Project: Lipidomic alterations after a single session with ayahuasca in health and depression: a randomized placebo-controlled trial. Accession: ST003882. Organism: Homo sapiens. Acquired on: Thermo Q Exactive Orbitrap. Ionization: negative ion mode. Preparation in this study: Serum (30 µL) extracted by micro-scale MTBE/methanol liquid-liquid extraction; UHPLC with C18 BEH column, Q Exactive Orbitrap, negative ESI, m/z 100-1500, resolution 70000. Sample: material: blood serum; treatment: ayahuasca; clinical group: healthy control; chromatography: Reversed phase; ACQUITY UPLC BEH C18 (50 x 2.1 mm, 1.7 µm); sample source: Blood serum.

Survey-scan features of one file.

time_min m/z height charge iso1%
0.93 125.900 1.5e5 - -
0.93 463.012 1.2e5 - -
0.93 401.130 1.1e5 - -
0.93 327.000 9.2e4 - -
0.93 374.949 8.0e4 - -
0.94 113.024 3.0e5 - -
0.94 181.009 1.9e5 - -
0.94 496.890 1.9e5 - -
0.94 131.035 1.6e5 - -
0.94 534.820 1.2e5 - -
0.94 246.994 1.2e5 - -
0.94 249.150 1.0e5 - -
0.95 161.045 3.9e5 - -
0.95 358.945 3.3e5 - -
0.95 143.035 3.0e5 - -
0.95 239.077 3.0e5 - -
0.95 119.035 2.8e5 - -
0.95 243.062 2.0e5 - -
0.95 101.024 2.0e5 - -
0.95 199.038 1.9e5 - -
0.95 279.039 1.8e5 - -
0.95 297.008 1.5e5 - -
0.95 171.027 1.5e5 - -
0.95 306.058 1.4e5 - -
0.95 124.007 9.9e4 - -
0.96 350.125 5.1e5 - -
0.96 223.082 3.1e5 - -
0.96 277.181 2.1e5 - -
0.96 347.151 2.0e5 - -
0.98 169.123 1.4e5 - -
0.98 597.255 1.3e5 - -
0.98 175.954 9.7e4 - -
0.98 379.156 8.7e4 - -
0.99 467.192 2.9e5 - -
0.99 140.973 2.2e5 - -
0.99 666.059 1.8e5 1 44
0.99 135.031 1.4e5 - -
0.99 215.165 1.1e5 - -
0.99 271.228 9.1e4 - -
0.99 358.891 8.2e4 - -
